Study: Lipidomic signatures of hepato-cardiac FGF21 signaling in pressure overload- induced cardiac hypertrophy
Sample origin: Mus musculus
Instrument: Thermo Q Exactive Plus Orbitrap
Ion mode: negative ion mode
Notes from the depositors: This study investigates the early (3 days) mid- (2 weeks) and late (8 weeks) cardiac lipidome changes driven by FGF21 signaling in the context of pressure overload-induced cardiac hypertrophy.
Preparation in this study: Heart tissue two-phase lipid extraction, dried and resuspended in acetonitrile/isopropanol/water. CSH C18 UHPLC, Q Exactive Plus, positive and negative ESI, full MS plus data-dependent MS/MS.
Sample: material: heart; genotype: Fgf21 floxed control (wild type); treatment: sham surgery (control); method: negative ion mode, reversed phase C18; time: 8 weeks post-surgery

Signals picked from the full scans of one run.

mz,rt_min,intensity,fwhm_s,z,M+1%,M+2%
410.163,14.72,1.2e5,5,-,-,-
237.868,14.72,1.0e5,6,-,-,-
234.820,14.72,1.0e5,7,-,-,-
155.864,14.72,8.7e4,5,-,-,-
152.885,14.72,8.4e4,52,-,-,-
233.870,14.72,7.4e4,8,-,-,-
190.858,14.74,4.0e5,5,-,-,-
197.851,14.74,3.4e5,5,-,-,-
201.879,14.74,3.3e5,6,-,-,-
173.881,14.74,2.3e5,4,-,-,-
172.829,14.74,2.0e5,5,-,-,-
197.807,14.74,1.5e5,6,-,-,-
249.892,14.74,1.3e5,5,-,-,-
213.846,14.74,1.1e5,12,-,-,-
195.810,14.74,1.1e5,6,-,-,-
236.869,14.74,1.1e5,6,-,-,-
191.082,14.74,7.6e4,16,-,-,-
199.804,14.74,6.6e4,5,-,-,-
431.016,14.76,6.9e4,123,-,-,-
266.152,14.76,6.7e4,108,-,-,-
740.679,14.77,1.7e5,3,-,-,-
218.877,14.77,1.1e5,15,-,-,-
206.988,14.77,6.1e4,30,-,-,-
1445.951,14.79,3.3e5,5,1,89,49
1469.951,14.79,1.6e5,5,1,85,-
637.033,14.79,6.5e4,9,-,-,-
708.652,14.80,2.0e5,4,-,-,-
399.010,14.82,7.9e4,87,-,-,-
641.045,14.82,6.7e4,175,-,-,-
230.987,14.82,6.2e4,16,-,-,-
747.480,14.84,2.6e5,6,2,92,-
746.616,14.84,1.6e5,13,-,-,-
779.582,14.84,1.1e5,3,-,-,-
473.283,14.84,1.1e5,9,-,-,-
726.647,14.84,7.8e4,32,-,-,-
559.041,14.84,6.8e4,66,-,-,-
481.013,14.86,6.7e4,57,-,-,-
623.035,14.86,6.6e4,26,-,-,-
367.004,14.86,6.6e4,85,-,-,-
317.007,14.86,6.5e4,23,-,-,-
245.004,14.87,6.9e4,24,-,-,-
381.020,14.87,6.8e4,53,-,-,-
242.176,14.87,6.8e4,108,-,-,-
381.233,14.87,6.4e4,44,-,-,-
631.042,14.87,6.2e4,35,-,-,-
545.026,14.88,1.0e5,27,-,-,-
481.030,14.88,6.5e4,15,-,-,-
563.034,14.88,6.2e4,8,-,-,-
859.589,14.89,2.2e5,29,1,59,-
839.620,14.89,7.1e4,32,-,-,-
575.053,14.89,6.6e4,121,-,-,-
449.007,14.90,6.7e4,13,-,-,-
742.633,14.92,8.5e4,41,-,-,-
843.594,14.92,8.3e4,19,1,67,-
216.853,14.92,6.9e4,11,-,-,-
238.932,14.93,6.7e4,18,-,-,-
1040.808,14.94,6.5e4,6,-,-,-
244.897,14.97,3.6e5,6,-,-,-
1471.965,14.97,2.7e5,7,1,93,-
217.878,14.97,1.3e5,5,-,-,-
198.904,14.97,1.3e5,5,-,-,-
247.892,14.97,9.9e4,5,-,-,-
171.884,14.97,8.7e4,4,-,-,-
170.832,14.97,7.3e4,5,-,-,-
195.854,14.97,6.4e4,5,-,-,-
1421.951,14.98,2.1e5,5,1,82,41
190.858,14.98,7.6e4,6,-,-,-
218.877,14.99,1.1e5,10,-,-,-
589.032,14.99,7.0e4,62,-,-,-
198.864,14.99,6.6e4,8,-,-,-
385.031,14.99,6.5e4,26,-,-,-
235.931,14.99,6.2e4,9,-,-,-
245.004,15.01,7.5e4,35,-,-,-
723.480,15.02,1.6e5,5,1,38,-
465.018,15.03,9.0e4,60,-,-,-
513.019,15.03,6.7e4,65,-,-,-
515.052,15.03,6.1e4,41,-,-,-
206.988,15.03,6.1e4,7,-,-,-
1469.949,15.04,1.4e5,7,1,104,-
295.001,15.04,7.6e4,45,-,-,-
477.038,15.04,7.0e4,38,-,-,-
723.982,15.05,1.6e5,5,-,-,-
293.180,15.05,1.4e5,26,-,-,-
722.668,15.05,9.4e4,4,1,72,-
609.039,15.05,8.1e4,30,-,-,-
527.035,15.05,8.0e4,85,-,-,-
557.026,15.05,7.8e4,60,-,-,-
169.007,15.05,7.4e4,159,-,-,-
397.228,15.05,7.0e4,68,-,-,-
623.054,15.05,6.6e4,86,-,-,-
193.097,15.05,6.4e4,8,-,-,-
651.049,15.05,6.3e4,9,-,-,-
619.042,15.05,6.2e4,28,-,-,-
663.049,15.06,6.5e4,14,-,-,-
331.023,15.06,6.3e4,9,-,-,-
367.021,15.07,6.4e4,22,-,-,-
445.032,15.09,8.4e4,30,-,-,-
413.026,15.09,8.3e4,33,-,-,-
230.988,15.09,7.2e4,16,-,-,-
509.044,15.09,6.7e4,53,-,-,-
1473.982,15.10,4.5e5,6,1,94,43
748.488,15.10,7.2e4,6,-,-,-
397.031,15.10,7.2e4,62,-,-,-
533.043,15.11,7.0e4,46,-,-,-
537.018,15.11,6.6e4,68,-,-,-
591.048,15.11,6.5e4,45,-,-,-
595.023,15.12,7.6e4,68,-,-,-
289.012,15.12,6.3e4,9,-,-,-
563.017,15.12,6.1e4,44,-,-,-
748.990,15.13,7.4e4,5,-,-,-
615.047,15.13,7.0e4,271,-,-,-
209.093,15.13,6.2e4,36,-,-,-
218.877,15.15,1.1e5,4,-,-,-
176.858,15.17,3.3e5,23,-,-,-
373.011,15.17,1.2e5,30,-,-,-
383.016,15.17,9.2e4,146,-,-,-
335.857,15.17,8.7e4,152,-,-,-
238.932,15.17,7.3e4,10,-,-,-
301.012,15.17,6.2e4,56,-,-,-
332.856,15.18,8.2e4,128,-,-,-
483.046,15.18,6.5e4,91,-,-,-
332.999,15.19,7.8e4,52,-,-,-
477.018,15.19,6.5e4,22,-,-,-
258.901,15.20,1.0e5,8,-,-,-
338.858,15.20,9.1e4,58,-,-,-
421.012,15.21,6.2e4,61,-,-,-
218.877,15.22,1.4e5,8,-,-,-
657.057,15.22,7.1e4,86,-,-,-
158.892,15.24,3.1e5,42,-,-,-
217.878,15.24,2.4e5,9,-,-,-
199.850,15.24,1.5e5,10,-,-,-
168.835,15.24,1.3e5,5,-,-,-
219.875,15.24,1.0e5,7,-,-,-
176.997,15.24,8.4e4,80,-,-,-
403.022,15.24,7.1e4,106,-,-,-
485.025,15.24,6.5e4,54,-,-,-
198.903,15.25,3.7e5,7,-,-,-
768.711,15.25,7.5e4,3,-,-,-
1423.967,15.27,9.3e4,8,1,77,-
357.000,15.29,7.7e4,147,-,-,-
193.097,15.29,6.1e4,4,-,-,-
651.049,15.30,6.5e4,9,-,-,-
230.988,15.30,6.3e4,7,-,-,-
1471.965,15.31,8.1e4,10,1,88,-
276.992,15.32,6.2e4,16,-,-,-
315.008,15.33,7.8e4,185,-,-,-
724.990,15.33,7.2e4,7,-,-,-
289.012,15.34,7.4e4,33,-,-,-
629.026,15.34,6.6e4,86,-,-,-
479.034,15.36,8.6e4,81,-,-,-
303.008,15.36,7.2e4,67,-,-,-
1475.997,15.37,2.5e5,8,1,95,49
212.997,15.37,8.1e4,9,-,-,-
581.044,15.37,7.2e4,10,-,-,-
265.156,15.38,6.2e4,42,-,-,-
189.861,15.41,7.2e4,8,-,-,-
207.077,15.42,6.2e4,9,-,-,-
661.032,15.42,6.2e4,46,-,-,-
746.616,15.44,1.7e5,55,-,-,-
581.527,15.44,1.7e5,9,1,37,-
729.616,15.45,3.4e5,7,-,-,-
159.055,15.45,1.8e5,9,-,-,-
609.558,15.45,1.6e5,9,-,-,-
215.082,15.45,6.2e4,10,-,-,-
175.087,15.47,7.2e4,97,-,-,-
158.892,15.49,2.8e5,18,-,-,-
327.192,15.49,6.3e4,18,-,-,-
431.033,15.49,6.1e4,26,-,-,-
236.930,15.51,2.0e5,14,-,-,-
427.021,15.51,6.3e4,6,-,-,-
353.025,15.52,1.2e5,103,-,-,-
541.031,15.52,6.6e4,41,-,-,-
455.014,15.53,8.3e4,15,-,-,-
481.030,15.53,6.3e4,22,-,-,-
557.026,15.56,6.5e4,9,-,-,-
1451.997,15.58,2.9e5,7,1,105,45
449.024,15.58,6.2e4,14,-,-,-
1478.012,15.61,7.9e4,8,1,100,78
230.988,15.63,7.5e4,14,-,-,-
643.041,15.63,7.2e4,77,-,-,-
417.018,15.65,6.5e4,54,-,-,-
453.019,15.65,6.2e4,38,-,-,-
176.858,15.66,3.5e5,9,-,-,-
245.004,15.66,7.8e4,10,-,-,-
300.992,15.66,7.3e4,346,-,-,-
663.048,15.66,6.3e4,13,-,-,-
513.019,15.66,6.1e4,36,-,-,-
235.145,15.67,1.1e5,48,-,-,-
214.098,15.67,9.9e4,69,-,-,-
197.906,15.67,7.8e4,34,-,-,-
234.820,15.67,6.6e4,13,-,-,-
221.093,15.67,6.3e4,75,-,-,-
611.035,15.67,6.3e4,56,-,-,-
177.908,15.68,7.1e4,28,-,-,-
220.873,15.68,6.8e4,25,-,-,-
198.864,15.68,6.1e4,43,-,-,-
243.077,15.70,2.7e5,97,-,-,-
205.098,15.70,9.0e4,83,-,-,-
335.014,15.70,6.9e4,21,-,-,-
165.066,15.70,6.1e4,114,-,-,-
